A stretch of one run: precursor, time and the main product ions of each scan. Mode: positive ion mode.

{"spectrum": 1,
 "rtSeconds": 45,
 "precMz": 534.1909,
 "MZ": [120.0803,166.0860,178.0546,196.0636,204.0331,210.0480,222.0431,223.0494,240.0538,241.0572,242.0547,276.0496,282.0677,351.1013,369.1104,370.1171,387.1246,388.1312],
 "ab": [0.06,0.06,0.10,0.09,0.11,0.07,0.44,0.05,1.00,0.10,0.04,0.06,0.04,0.05,0.70,0.27,0.26,0.07]}

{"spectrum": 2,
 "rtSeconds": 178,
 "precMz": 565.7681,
 "MZ": [86.0616,86.0956,104.0538,189.0871,190.0895,197.0891,439.1920,458.2304],
 "ab": [0.15,0.04,0.11,1.00,0.09,0.04,0.04,0.04]}

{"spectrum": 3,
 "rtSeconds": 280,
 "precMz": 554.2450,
 "MZ": [148.0025,184.0725,395.2604,413.2738,536.2248,554.2441],
 "ab": [0.08,0.04,0.04,0.04,0.08,1.00]}

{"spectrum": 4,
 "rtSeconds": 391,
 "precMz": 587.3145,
 "MZ": [86.0970,104.1069,105.1093,146.9824,184.0740,304.1469,367.1927,385.2712,386.2758,407.2538,487.2261,503.1927,521.1960,531.2472,532.2530,550.2609,550.3315,551.3300,557.7809,587.3165],
 "ab": [0.07,0.47,0.03,0.11,0.07,0.03,0.08,0.08,0.03,0.03,0.03,0.06,0.03,1.00,0.18,0.03,0.06,0.03,0.03,0.06]}

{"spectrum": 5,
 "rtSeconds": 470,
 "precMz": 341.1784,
 "MZ": [201.0400,202.0507,229.0741,241.0787,251.0950,341.1783],
 "ab": [0.07,0.08,0.15,0.07,0.06,1.00]}

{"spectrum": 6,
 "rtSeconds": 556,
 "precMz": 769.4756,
 "MZ": [195.0005,325.2134,467.2520,489.2308,767.4684,769.4742],
 "ab": [0.10,0.14,0.11,0.13,0.11,1.00]}

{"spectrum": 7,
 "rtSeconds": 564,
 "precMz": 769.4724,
 "MZ": [170.9778,325.2069,467.2560,468.2530,489.2310,767.4556,769.4738],
 "ab": [0.05,0.09,0.12,0.04,0.10,0.06,1.00]}

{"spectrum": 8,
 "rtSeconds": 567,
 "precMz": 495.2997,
 "MZ": [184.8855,495.2992],
 "ab": [0.05,1.00]}

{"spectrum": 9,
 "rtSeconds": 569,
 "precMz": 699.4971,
 "MZ": [93.0688,107.0826,109.0998,111.1154,121.1001,131.0874,135.1152,183.0396,239.2357,261.2205,313.2732,317.2437,573.4877,574.4905,575.4960,599.5059,601.5167],
 "ab": [0.06,0.05,0.04,0.05,0.08,0.06,0.06,0.12,0.11,0.13,0.14,0.05,1.00,0.45,0.12,0.04,0.05]}

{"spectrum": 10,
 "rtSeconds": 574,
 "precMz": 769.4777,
 "MZ": [325.2114,467.2553,489.2313,767.4608,769.4737],
 "ab": [0.09,0.11,0.07,0.06,1.00]}

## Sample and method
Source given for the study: food metagenome
Acquired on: maXis
Preparation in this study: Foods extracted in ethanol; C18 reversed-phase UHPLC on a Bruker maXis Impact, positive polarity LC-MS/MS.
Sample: method: C18 RP-UHPLC, positive mode, maXis Impact; dose: 10x dilution; extract: ethanol; material: food
Title: FOOD Project - Plate 1
